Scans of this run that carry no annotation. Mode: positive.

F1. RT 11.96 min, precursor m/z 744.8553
mz <- c(117.0956, 186.1281, 380.2495, 389.2539, 409.2710, 438.2916, 438.7933, 447.2933, 467.3122, 467.8133, 496.3307, 496.8349, 505.3343, 525.3523, 554.3730, 563.3774, 621.4163, 679.4626, 725.5006, 725.8364, 726.1696, 726.5056, 726.8367, 737.5053, 741.1772, 741.5167, 741.8465, 744.8472)
intensity <- c(62, 50, 51, 63, 75, 95, 60, 92, 93, 46, 105, 59, 55, 98, 75, 66, 59, 82, 557, 611, 375, 221, 74, 89, 128, 95, 45, 1000)

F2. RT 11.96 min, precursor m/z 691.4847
mz <- c(99.0866, 117.0963, 133.0911, 157.1268, 175.1356, 380.2502, 410.2627, 417.2708, 438.2874, 449.2774, 453.2959, 468.3008, 482.3167, 490.3189, 497.3275, 504.3311, 505.3297, 533.3571, 562.3740, 599.3958, 621.4080, 643.4291, 656.4437, 670.9506, 688.4649, 688.9542, 689.2058, 689.4571)
intensity <- c(628, 849, 789, 926, 910, 592, 821, 709, 814, 666, 777, 895, 638, 620, 675, 938, 948, 721, 620, 598, 740, 625, 647, 650, 697, 880, 988, 1000)

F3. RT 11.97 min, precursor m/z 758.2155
mz <- c(117.0963, 157.1261, 175.1368, 186.1275, 380.2437, 402.2608, 409.2710, 431.2848, 433.2789, 438.2893, 447.2935, 460.3060, 467.3095, 467.8120, 489.3226, 489.8281, 491.3227, 496.3358, 505.3376, 518.3450, 525.3553, 547.3674, 563.3765, 621.4193, 665.4450, 679.4597, 723.4898, 737.5077)
intensity <- c(1000, 552, 683, 474, 553, 571, 668, 878, 693, 785, 620, 781, 675, 452, 754, 547, 502, 747, 653, 619, 566, 604, 481, 517, 539, 570, 777, 855)

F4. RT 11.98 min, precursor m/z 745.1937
mz <- c(117.0951, 157.1270, 175.1370, 380.2498, 389.2523, 409.2713, 409.7730, 438.2925, 438.7943, 447.2954, 467.3121, 467.8127, 496.3328, 496.8344, 505.3355, 525.3548, 525.8528, 554.3740, 563.3796, 583.3970, 621.4224, 679.4614, 725.4997, 725.8336, 726.1699, 726.5039, 737.5067, 745.1831)
intensity <- c(40, 36, 45, 53, 54, 73, 37, 80, 48, 67, 94, 40, 92, 61, 56, 62, 35, 54, 49, 40, 53, 69, 309, 331, 193, 99, 71, 1000)

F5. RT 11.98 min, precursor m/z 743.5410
mz <- c(117.0959, 175.1369, 389.2524, 409.2722, 438.2920, 438.7927, 447.2947, 467.3118, 467.8129, 496.3335, 496.8353, 505.3356, 525.3558, 554.3742, 563.3771, 621.4163, 679.4634, 725.5011, 725.8363, 726.1701, 726.5018, 737.5057, 740.1777, 740.2509, 740.5124, 740.8453, 741.1807, 741.5154)
intensity <- c(170, 138, 122, 199, 185, 119, 165, 213, 129, 179, 132, 200, 155, 134, 160, 152, 205, 701, 649, 317, 112, 200, 644, 115, 1000, 677, 321, 124)

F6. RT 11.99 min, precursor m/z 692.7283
mz <- c(99.0852, 115.0798, 117.0966, 157.1270, 226.9564, 389.2483, 395.2537, 403.2522, 449.2763, 467.3111, 475.3043, 482.3158, 496.3306, 504.3259, 505.3189, 511.3363, 512.3268, 525.3503, 533.3508, 562.8765, 577.3828, 584.3892, 598.4003, 599.3912, 606.8993, 679.4582, 689.2073, 689.4529)
intensity <- c(840, 555, 854, 633, 596, 581, 678, 600, 551, 699, 673, 697, 579, 777, 579, 873, 593, 574, 661, 555, 579, 553, 626, 558, 605, 642, 603, 1000)

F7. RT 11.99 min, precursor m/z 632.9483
mz <- c(89.0643, 133.0905, 158.9691, 226.9538, 380.2476, 388.2473, 389.2494, 403.2553, 409.7704, 432.2755, 438.2881, 447.3012, 460.3084, 467.3110, 467.8175, 489.3129, 496.3347, 518.3478, 518.8460, 519.3378, 525.3547, 525.8580, 548.3581, 554.3738, 563.3787, 606.4036, 621.4208, 631.4100)
intensity <- c(414, 396, 619, 975, 949, 431, 449, 434, 525, 411, 751, 439, 409, 632, 449, 449, 868, 449, 396, 482, 546, 563, 612, 477, 386, 434, 459, 1000)

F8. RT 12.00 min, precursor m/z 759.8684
mz <- c(117.0954, 175.1365, 373.2412, 375.2388, 389.2513, 402.2604, 409.2701, 431.2836, 433.2792, 438.2901, 447.2926, 460.3025, 460.8088, 467.3118, 467.8115, 489.3239, 496.3295, 505.3356, 518.3439, 525.3525, 547.3637, 547.8665, 563.3766, 576.3871, 621.4182, 679.4617, 723.4861, 737.5039)
intensity <- c(718, 699, 492, 579, 536, 805, 774, 938, 740, 976, 864, 924, 604, 1000, 672, 987, 781, 581, 879, 672, 661, 530, 511, 529, 495, 769, 610, 742)

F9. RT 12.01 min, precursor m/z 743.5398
mz <- c(117.0951, 175.1366, 186.1273, 233.1776, 380.2472, 389.2530, 409.2680, 438.2906, 438.7919, 447.2955, 467.3117, 467.8110, 496.3313, 496.8347, 505.3353, 525.3534, 554.3740, 563.3797, 621.4207, 679.4602, 725.4978, 725.8318, 726.1665, 737.5014, 740.1735, 740.5085, 740.8441, 741.1781)
intensity <- c(270, 338, 230, 225, 343, 413, 372, 488, 278, 495, 500, 289, 413, 257, 395, 307, 298, 283, 313, 374, 717, 763, 476, 503, 598, 1000, 671, 345)

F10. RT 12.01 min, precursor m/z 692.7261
mz <- c(87.0500, 99.0861, 117.0937, 133.0908, 175.1380, 233.1762, 389.2357, 395.2532, 409.2689, 431.2775, 438.2905, 447.2961, 460.3066, 467.3119, 468.3024, 475.3100, 482.3161, 496.3278, 504.3282, 511.3368, 519.3344, 540.3495, 547.3615, 554.3690, 569.3739, 583.3914, 621.4172, 679.4515)
intensity <- c(683, 591, 658, 1000, 800, 602, 678, 637, 826, 783, 656, 802, 574, 574, 637, 787, 602, 617, 567, 665, 691, 719, 572, 578, 648, 567, 744, 569)

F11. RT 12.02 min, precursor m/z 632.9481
mz <- c(117.0949, 158.9664, 226.9555, 313.2021, 373.2420, 389.2546, 402.2647, 402.7588, 409.2701, 431.2824, 432.2728, 433.2798, 435.2566, 438.2866, 447.2941, 461.2950, 467.3058, 467.8107, 468.3061, 489.3214, 496.3297, 497.3325, 525.3488, 526.3461, 548.8536, 554.8755, 621.4193, 631.3983)
intensity <- c(286, 382, 1000, 293, 279, 442, 296, 361, 440, 421, 289, 307, 364, 346, 354, 418, 513, 339, 293, 307, 632, 303, 697, 406, 290, 317, 392, 668)

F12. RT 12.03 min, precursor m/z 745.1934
mz <- c(117.0951, 175.1364, 186.1279, 351.2257, 371.2413, 380.2487, 389.2541, 409.2699, 409.7700, 438.2906, 438.7903, 447.2924, 467.3103, 467.8130, 496.3318, 496.8346, 505.3354, 525.3511, 525.8550, 554.3710, 563.3765, 583.3947, 621.4199, 679.4617, 725.4984, 725.8321, 726.1676, 737.5020)
intensity <- c(666, 381, 331, 346, 298, 651, 488, 812, 365, 996, 371, 654, 1000, 498, 734, 462, 638, 618, 285, 488, 520, 337, 502, 553, 897, 800, 538, 828)

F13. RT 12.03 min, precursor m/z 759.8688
mz <- c(117.0949, 157.1269, 175.1367, 373.2420, 380.2497, 389.2538, 402.2614, 409.2694, 431.2814, 431.7839, 433.2791, 438.2885, 447.2929, 460.3028, 467.3102, 489.3214, 496.3307, 505.3337, 518.3447, 525.3533, 547.3639, 554.3723, 563.3764, 576.3878, 621.4167, 679.4613, 723.4844, 737.5031)
intensity <- c(846, 537, 589, 559, 513, 559, 914, 690, 968, 565, 594, 879, 728, 892, 1000, 857, 702, 597, 777, 741, 705, 553, 647, 514, 585, 689, 654, 683)

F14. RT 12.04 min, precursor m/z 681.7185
mz <- c(117.0959, 175.1350, 381.2360, 388.2448, 409.2668, 432.2720, 446.2878, 447.2896, 453.2936, 475.3064, 482.3145, 497.3170, 504.3308, 511.3369, 519.3320, 526.3392, 533.3571, 540.3597, 548.8550, 555.3642, 562.3755, 577.3781, 599.3948, 678.2022, 678.4528, 678.7070, 679.4603, 681.7088)
intensity <- c(34, 31, 30, 49, 30, 32, 41, 38, 41, 41, 50, 31, 43, 36, 31, 37, 33, 41, 39, 44, 33, 32, 30, 41, 45, 43, 43, 1000)

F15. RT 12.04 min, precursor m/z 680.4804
mz <- c(117.0945, 157.1266, 175.1358, 388.2402, 395.7501, 417.2697, 424.2762, 439.2793, 446.2893, 447.2936, 453.2947, 454.3007, 482.3148, 496.3379, 497.3239, 504.3292, 562.3725, 584.3815, 584.8894, 591.8869, 637.4089, 677.2164, 677.4075, 677.4604, 677.7047, 677.9532, 678.2066, 678.4448)
intensity <- c(565, 318, 562, 340, 373, 337, 309, 338, 362, 311, 399, 326, 404, 330, 353, 348, 413, 307, 357, 357, 316, 569, 1000, 889, 417, 466, 583, 612)

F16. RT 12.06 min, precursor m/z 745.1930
mz <- c(117.0956, 175.1370, 351.2291, 380.2495, 389.2534, 409.2690, 409.7720, 438.2903, 438.7939, 447.2947, 467.3124, 467.8134, 496.3318, 496.8338, 505.3377, 525.3521, 525.8540, 554.3745, 554.8768, 563.3764, 583.3932, 583.8970, 621.4210, 679.4623, 725.4988, 725.8346, 737.5032, 738.5101)
intensity <- c(551, 443, 308, 640, 564, 724, 489, 954, 450, 768, 1000, 542, 777, 504, 597, 725, 369, 577, 289, 503, 376, 290, 622, 677, 362, 466, 756, 285)

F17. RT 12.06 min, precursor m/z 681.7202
mz <- c(99.0858, 117.0953, 133.0903, 157.1260, 177.1141, 395.2515, 403.2565, 417.2647, 431.2777, 439.2775, 446.2898, 453.2985, 475.3093, 482.3150, 496.3373, 504.3305, 505.3340, 511.3316, 526.3433, 540.3599, 541.3496, 554.3741, 555.3638, 562.3669, 577.3763, 678.2104, 678.4569, 679.4597)
intensity <- c(741, 632, 754, 521, 584, 848, 529, 902, 612, 604, 789, 699, 551, 671, 787, 729, 634, 601, 597, 732, 676, 595, 582, 588, 654, 545, 654, 1000)

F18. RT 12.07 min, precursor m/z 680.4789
mz <- c(99.0868, 117.0958, 175.1363, 380.2542, 388.2433, 389.2465, 424.2689, 438.2891, 446.2879, 454.2824, 475.3091, 482.3110, 511.3326, 512.3297, 519.3434, 526.3489, 533.3525, 540.8621, 569.3782, 599.3886, 621.4210, 677.2157, 677.4130, 677.4653, 677.7188, 677.9581, 678.2073, 678.4253)
intensity <- c(420, 595, 494, 324, 335, 338, 297, 326, 320, 308, 344, 377, 307, 308, 356, 313, 324, 318, 303, 333, 439, 325, 860, 1000, 359, 682, 449, 526)

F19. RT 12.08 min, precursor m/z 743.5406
mz <- c(117.0960, 157.1081, 175.1367, 186.1284, 233.1775, 380.2495, 389.2541, 409.2707, 438.2914, 438.7935, 447.2951, 467.3120, 467.8120, 496.3326, 496.8343, 505.3370, 525.3536, 525.8546, 554.3755, 563.3784, 583.3947, 621.4201, 679.4628, 680.4672, 737.5029, 738.5078, 740.2498, 740.5067)
intensity <- c(476, 300, 468, 347, 287, 565, 568, 774, 882, 497, 810, 1000, 448, 811, 395, 668, 700, 367, 487, 589, 430, 674, 842, 283, 848, 353, 342, 511)

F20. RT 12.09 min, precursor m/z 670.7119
mz <- c(117.0956, 175.1381, 377.2185, 381.2368, 388.2481, 410.2572, 417.2691, 419.2648, 432.2711, 438.2909, 439.2834, 446.2867, 453.2944, 468.2984, 468.8035, 475.3070, 497.3244, 504.3293, 519.3332, 533.3486, 562.3726, 569.3782, 584.3785, 598.4026, 667.1932, 667.4487, 667.6974, 670.7029)
intensity <- c(33, 41, 31, 38, 41, 37, 44, 31, 33, 34, 47, 48, 38, 42, 32, 51, 39, 43, 33, 33, 36, 29, 29, 32, 41, 57, 41, 1000)

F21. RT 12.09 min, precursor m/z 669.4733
mz <- c(117.0963, 175.1363, 226.9570, 233.1772, 388.2443, 405.2471, 410.2660, 417.2634, 446.2881, 447.2871, 453.2945, 467.3090, 475.3114, 482.3129, 497.3259, 504.3318, 511.3391, 526.3419, 569.3754, 577.3817, 665.9556, 666.2100, 666.4595, 666.7075, 666.9554, 667.2017, 667.4455, 667.6984)
intensity <- c(238, 149, 184, 122, 180, 127, 121, 139, 131, 156, 125, 161, 133, 119, 161, 207, 163, 140, 123, 171, 411, 721, 1000, 380, 324, 279, 422, 154)

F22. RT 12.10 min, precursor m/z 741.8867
mz <- c(117.0957, 175.1370, 186.1281, 233.1779, 351.2273, 380.2485, 389.2546, 409.2695, 409.7708, 438.2905, 438.7920, 447.2951, 467.3118, 467.8116, 496.3325, 496.8348, 505.3354, 525.3530, 525.8566, 554.3743, 554.8763, 563.3792, 583.3926, 621.4190, 679.4622, 737.5037, 738.5083, 740.2475)
intensity <- c(459, 446, 323, 288, 287, 490, 450, 690, 308, 1000, 439, 743, 786, 398, 824, 411, 548, 625, 302, 552, 340, 469, 339, 601, 633, 689, 291, 349)

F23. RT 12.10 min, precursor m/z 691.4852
mz <- c(99.0851, 117.0963, 157.1239, 175.1367, 226.9543, 389.2589, 409.7715, 431.2833, 438.2904, 447.2949, 460.2985, 467.3125, 482.3179, 496.3348, 505.3360, 525.3511, 525.8525, 554.3715, 555.3709, 563.3782, 576.3847, 583.3920, 583.8887, 670.7075, 670.9501, 671.2028, 671.4470, 679.4561)
intensity <- c(293, 441, 262, 378, 297, 292, 277, 372, 633, 485, 250, 457, 261, 250, 260, 435, 291, 339, 271, 402, 282, 273, 257, 262, 1000, 472, 292, 274)

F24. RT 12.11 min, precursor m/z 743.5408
mz <- c(117.0958, 175.1370, 186.1288, 233.1785, 351.2284, 380.2491, 389.2527, 409.2701, 409.7701, 438.2900, 438.7921, 447.2957, 467.3113, 467.8131, 496.3325, 496.8346, 505.3358, 525.3535, 525.8542, 554.3747, 563.3781, 583.3953, 621.4197, 679.4615, 680.4672, 737.5015, 738.5110, 740.5036)
intensity <- c(492, 441, 353, 297, 337, 604, 623, 770, 296, 1000, 449, 777, 916, 465, 704, 483, 727, 705, 391, 572, 626, 402, 673, 841, 298, 847, 370, 450)

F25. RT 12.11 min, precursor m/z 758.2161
mz <- c(117.0956, 157.1273, 175.1372, 375.2379, 380.2507, 389.2511, 402.2616, 409.2692, 431.2827, 433.2783, 438.2902, 447.2950, 460.3014, 467.3100, 489.3238, 491.3196, 496.3311, 505.3373, 518.3451, 525.3531, 547.3669, 563.3775, 607.4049, 621.4181, 665.4463, 679.4629, 723.4871, 737.5032)
intensity <- c(851, 572, 676, 580, 524, 698, 562, 696, 900, 672, 858, 750, 1000, 746, 763, 646, 906, 540, 807, 766, 590, 569, 511, 695, 771, 649, 698, 720)

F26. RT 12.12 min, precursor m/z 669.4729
mz <- c(117.0955, 133.0912, 175.1360, 226.9532, 410.2626, 431.2780, 438.2905, 453.2946, 463.2886, 475.3086, 497.3265, 504.3274, 519.3334, 526.3458, 533.3524, 554.3719, 562.3718, 569.3783, 583.3919, 598.4022, 651.4316, 665.9581, 666.2090, 666.4586, 666.7096, 666.9582, 667.2021, 667.4431)
intensity <- c(183, 171, 216, 172, 146, 152, 165, 184, 150, 157, 200, 155, 145, 151, 150, 146, 168, 164, 182, 190, 186, 529, 1000, 995, 578, 399, 222, 233)

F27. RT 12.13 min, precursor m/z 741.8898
mz <- c(117.0953, 175.1371, 186.1274, 233.1781, 351.2297, 380.2481, 389.2530, 409.2694, 409.7700, 438.2910, 438.7923, 447.2945, 467.3112, 467.8128, 496.3333, 496.8340, 505.3359, 525.3525, 525.8555, 554.3735, 554.8780, 563.3781, 583.3957, 621.4203, 679.4606, 737.5050, 738.5081, 740.2451)
intensity <- c(497, 438, 377, 321, 318, 624, 580, 928, 394, 1000, 459, 777, 1000, 517, 931, 464, 695, 814, 462, 633, 403, 583, 438, 685, 742, 819, 324, 355)

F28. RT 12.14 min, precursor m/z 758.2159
mz <- c(117.0956, 175.1366, 375.2384, 389.2521, 402.2605, 409.2685, 431.2807, 433.2787, 438.2896, 447.2939, 460.3021, 467.3105, 489.3249, 491.3196, 496.3333, 505.3335, 518.3452, 525.3538, 547.3648, 554.3723, 563.3742, 576.3879, 607.4031, 621.4180, 665.4436, 679.4617, 723.4879, 737.5020)
intensity <- c(821, 702, 474, 590, 825, 701, 797, 678, 1000, 653, 772, 920, 793, 547, 916, 601, 715, 653, 537, 538, 728, 462, 475, 557, 653, 677, 642, 799)

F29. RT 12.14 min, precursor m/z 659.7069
mz <- c(117.0975, 175.1367, 388.2450, 395.2534, 424.2741, 439.2733, 446.2880, 447.2908, 453.2997, 468.3054, 475.3075, 482.8155, 496.3335, 497.3203, 504.3275, 504.8312, 511.3379, 525.3550, 540.3603, 554.3702, 562.3641, 569.3788, 584.3898, 651.4317, 656.1902, 656.4412, 656.6960, 656.9407)
intensity <- c(465, 397, 489, 399, 552, 432, 414, 443, 552, 438, 424, 426, 451, 589, 555, 424, 622, 521, 509, 436, 416, 446, 416, 422, 928, 1000, 663, 424)

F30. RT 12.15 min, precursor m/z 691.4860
mz <- c(99.0851, 117.0958, 175.1365, 226.9523, 380.2490, 409.2692, 409.7719, 431.2841, 433.2711, 438.2900, 447.2930, 467.3103, 467.8136, 496.3317, 496.8360, 525.3527, 525.8530, 554.3713, 605.4039, 612.9124, 621.4254, 641.4363, 665.4453, 670.7010, 670.9505, 671.2032, 671.4463, 679.4606)
intensity <- c(427, 658, 432, 468, 336, 577, 350, 309, 459, 752, 381, 598, 378, 549, 365, 446, 358, 473, 415, 334, 326, 334, 297, 408, 1000, 609, 444, 302)

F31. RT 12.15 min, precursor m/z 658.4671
mz <- c(117.0961, 380.2466, 395.2494, 405.2479, 409.2679, 446.2884, 453.2908, 467.3089, 475.3019, 482.3168, 490.3119, 496.3275, 504.3340, 505.3372, 511.3408, 525.3524, 526.3415, 533.3508, 540.3541, 555.3721, 562.3686, 584.8879, 637.4081, 655.9374, 656.1872, 656.4396, 656.6904, 656.9350)
intensity <- c(190, 176, 172, 205, 186, 170, 244, 308, 180, 263, 165, 185, 154, 259, 258, 235, 195, 153, 184, 187, 230, 157, 151, 418, 1000, 578, 201, 265)

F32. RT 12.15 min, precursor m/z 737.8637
mz <- c(87.0492, 115.0796, 117.0953, 157.1084, 157.1258, 175.1360, 186.1284, 233.1777, 313.2025, 351.2275, 380.2474, 389.2519, 409.2705, 429.2859, 438.2892, 438.7933, 447.2939, 467.3115, 467.8113, 496.3326, 496.8322, 505.3373, 525.3535, 554.3745, 563.3762, 583.3962, 621.4182, 679.4597)
intensity <- c(317, 276, 952, 354, 367, 764, 430, 532, 340, 270, 605, 657, 809, 282, 937, 429, 1000, 788, 380, 851, 339, 684, 529, 462, 783, 330, 690, 829)

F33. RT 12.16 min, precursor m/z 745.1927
mz <- c(117.0957, 175.1374, 186.1283, 351.2271, 380.2485, 389.2531, 409.2690, 409.7717, 438.2903, 438.7914, 447.2949, 467.3120, 467.8127, 496.3309, 496.8338, 505.3358, 525.3515, 525.8547, 554.3720, 554.8749, 563.3773, 583.3944, 612.4160, 621.4189, 679.4604, 680.4644, 737.5026, 738.5051)
intensity <- c(441, 373, 292, 262, 546, 548, 839, 355, 1000, 460, 686, 945, 458, 908, 472, 569, 699, 456, 542, 302, 553, 408, 255, 580, 687, 261, 829, 316)

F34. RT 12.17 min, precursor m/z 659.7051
mz <- c(117.0968, 158.9660, 175.1375, 226.9530, 388.2467, 395.2544, 409.2685, 417.2653, 438.2886, 439.2878, 446.2876, 447.2981, 453.2936, 467.3117, 482.3188, 496.3311, 497.3273, 504.3262, 511.3374, 518.3344, 525.3515, 526.3401, 533.3478, 554.8817, 656.1896, 656.4420, 656.6954, 659.6954)
intensity <- c(46, 30, 39, 33, 31, 52, 32, 33, 57, 44, 36, 32, 32, 44, 62, 32, 30, 42, 63, 30, 39, 37, 43, 31, 62, 52, 29, 1000)

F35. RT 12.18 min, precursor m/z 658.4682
mz <- c(117.0957, 157.1265, 175.1372, 226.9547, 409.2729, 417.2658, 419.2627, 424.2764, 446.2880, 453.2982, 467.3127, 468.3002, 475.3109, 475.8116, 482.3124, 497.3230, 525.3529, 533.3542, 554.3751, 562.3674, 569.3776, 598.3951, 642.4277, 655.9395, 656.1909, 656.4419, 656.6942, 656.9393)
intensity <- c(407, 396, 559, 456, 414, 375, 352, 419, 367, 515, 536, 360, 660, 350, 588, 377, 463, 510, 401, 403, 389, 470, 399, 1000, 946, 820, 542, 380)

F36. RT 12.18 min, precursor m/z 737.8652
mz <- c(99.0850, 108.0908, 115.0809, 117.0955, 157.1078, 157.1259, 175.1369, 186.1284, 233.1774, 380.2489, 389.2544, 409.2693, 409.7722, 438.2894, 438.7939, 447.2940, 467.3125, 467.8127, 496.3341, 496.8362, 505.3355, 525.3544, 525.8555, 554.3738, 563.3762, 583.3928, 621.4196, 679.4619)
intensity <- c(311, 244, 313, 849, 252, 332, 654, 446, 383, 506, 643, 667, 259, 1000, 332, 810, 713, 246, 702, 301, 754, 538, 264, 415, 613, 350, 633, 592)

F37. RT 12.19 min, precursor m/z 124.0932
mz <- c(83.0656, 84.0683, 106.0727, 107.0669, 120.0854, 121.0926, 122.1004, 124.0915)
intensity <- c(340, 42, 43, 105, 44, 222, 214, 1000)

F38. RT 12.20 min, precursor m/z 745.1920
mz <- c(117.0955, 175.1371, 186.1280, 313.2020, 380.2490, 389.2542, 409.2701, 409.7696, 438.2905, 438.7922, 447.2949, 467.3116, 467.8127, 496.3320, 496.8330, 505.3350, 525.3521, 525.8542, 554.3737, 554.8744, 563.3788, 583.3950, 612.4154, 621.4204, 679.4619, 737.5031, 738.5056, 745.1814)
intensity <- c(35, 29, 26, 22, 47, 42, 65, 26, 78, 39, 58, 78, 35, 62, 37, 45, 66, 32, 53, 24, 43, 34, 24, 48, 52, 67, 23, 1000)

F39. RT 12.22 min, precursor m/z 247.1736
mz <- c(66.0391, 83.0653, 107.0642, 124.0915, 125.0946, 148.0914, 149.0934, 165.1180, 189.1167, 206.1441)
intensity <- c(15, 38, 57, 1000, 50, 217, 27, 121, 35, 12)

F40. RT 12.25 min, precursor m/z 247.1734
mz <- c(83.0666, 107.0641, 124.0916, 125.0946, 148.0916, 149.0975, 165.1181, 166.1194, 189.1147)
intensity <- c(47, 113, 1000, 68, 282, 34, 112, 17, 18)

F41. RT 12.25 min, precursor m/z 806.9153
mz <- c(87.0516, 99.0848, 108.0884, 115.0806, 117.0947, 157.1261, 175.1366, 226.9550, 233.1799, 291.2195, 359.2265, 389.2567, 417.2682, 417.7703, 447.2949, 475.3113, 475.8035, 504.3310, 505.3391, 525.3473, 562.3671, 579.3818, 620.4183, 621.4246, 679.4588, 695.4578, 737.5093, 795.5481)
intensity <- c(227, 512, 190, 329, 1000, 180, 844, 242, 402, 285, 189, 263, 285, 219, 332, 210, 227, 234, 323, 184, 214, 189, 222, 208, 232, 200, 253, 233)

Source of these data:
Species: Mus musculus
Acquired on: impact
Extract: 50% methanol
Latitude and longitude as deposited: 32.84 N, 117.26 W
Treatment: Trypanosoma cruzi infection (CL+Luc)
Method: LC-MS C18 positive ESI, maXis Impact
Time: day 17 post-infection
Material: feces
Health: Chagas disease (infected)
Infection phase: post
Keywords: Chagas, fecal, Trypanosoma cruzi
Accession: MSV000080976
